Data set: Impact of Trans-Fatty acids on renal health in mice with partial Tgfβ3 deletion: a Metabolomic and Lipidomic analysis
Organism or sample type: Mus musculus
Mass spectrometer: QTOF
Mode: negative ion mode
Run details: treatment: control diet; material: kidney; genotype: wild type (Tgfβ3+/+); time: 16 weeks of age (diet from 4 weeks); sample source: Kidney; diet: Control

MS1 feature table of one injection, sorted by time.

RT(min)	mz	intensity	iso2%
11.54	281.966	1.3e3	-
11.56	292.987	1.0e3	-
11.58	100.953	1.6e3	-
11.58	831.094	1.6e3	-
11.58	899.530	1.0e3	-
11.61	330.953	2.4e3	-
11.61	413.003	1.9e3	-
11.63	518.038	1.0e3	-
11.64	256.935	2.1e3	-
11.64	670.029	1.7e3	-
11.66	114.949	1.0e3	-
11.66	144.959	1.0e3	-
11.66	765.574	9.8e2	-
11.68	679.514	1.1e3	-
11.68	375.844	1.1e3	-
11.68	192.932	1.0e3	-
11.68	292.982	9.6e2	-
11.69	207.976	1.2e3	-
11.73	794.532	1.6e3	-
11.76	194.923	9.9e2	-
11.78	213.916	1.0e3	-
11.79	734.553	1.9e3	-
11.81	221.975	1.4e3	-
11.81	671.030	1.1e3	-
11.81	382.989	9.4e2	-
11.83	763.559	1.4e3	-
11.83	378.919	1.0e3	-
11.84	770.531	2.2e3	-
11.84	99.945	1.1e3	-
11.88	263.866	1.3e3	-
11.88	174.908	1.0e3	-
11.88	395.983	9.5e2	-
11.89	449.971	2.4e3	-
11.89	451.969	1.4e3	-
11.91	288.936	1.2e3	-
11.93	376.951	1.6e3	-
11.93	363.928	1.5e3	-
11.93	880.085	1.3e3	-
11.94	820.064	1.8e3	-
11.94	402.976	1.3e3	-
11.94	327.034	1.0e3	-
11.96	248.963	1.5e3	-
11.96	598.008	1.4e3	-
11.96	870.585	1.1e3	-
11.98	523.989	1.8e3	-
11.98	118.942	9.6e2	-
11.99	721.525	1.6e3	-
12.01	521.992	3.0e3	-
12.03	218.884	1.1e3	-
12.03	369.012	1.1e3	-
12.03	61.989	1.0e3	-
12.04	256.935	1.9e3	-
12.06	401.975	1.5e3	-
12.06	258.917	1.2e3	-
12.08	672.027	1.4e3	-
12.08	326.903	1.3e3	-
12.09	437.815	1.3e3	-
12.09	310.931	1.2e3	-
12.09	336.989	9.7e2	-
12.11	226.967	1.2e3	-
12.13	371.958	1.1e3	-
12.14	102.934	2.8e3	-
12.14	522.993	1.3e3	-
12.14	652.096	1.0e3	-
12.16	329.959	1.8e3	-
12.18	242.944	1.9e3	-
12.19	443.830	1.2e3	-
12.19	172.866	1.2e3	-
12.19	365.922	9.6e2	-
12.21	534.489	1.0e3	-
12.23	679.412	2.5e3	-
12.24	256.952	1.3e3	-
12.24	129.976	1.1e3	-
12.28	371.005	1.2e3	-
12.28	68.996	9.5e2	-
12.33	99.945	1.1e3	-
12.38	852.575	2.1e3	-
12.39	820.544	1.4e3	-
12.39	236.951	1.2e3	-
12.41	819.519	1.1e3	-
12.41	826.528	1.1e3	-
12.41	832.093	9.5e2	-
12.44	774.530	1.1e3	-
12.48	895.497	2.1e3	-
12.48	960.475	1.8e3	40
12.48	689.551	9.5e2	-
12.49	739.534	1.1e3	-
12.49	751.576	1.1e3	-
12.49	764.552	1.1e3	-
12.49	897.495	9.5e2	-
12.51	760.492	2.2e3	-
12.51	225.004	1.0e3	-
12.53	915.476	2.2e3	-
12.53	983.463	1.4e3	-
12.53	738.536	1.2e3	-
12.54	884.543	2.0e3	-
12.54	822.540	1.1e3	-
12.56	847.489	1.5e3	-
12.56	761.495	1.2e3	-
12.56	86.954	1.0e3	-
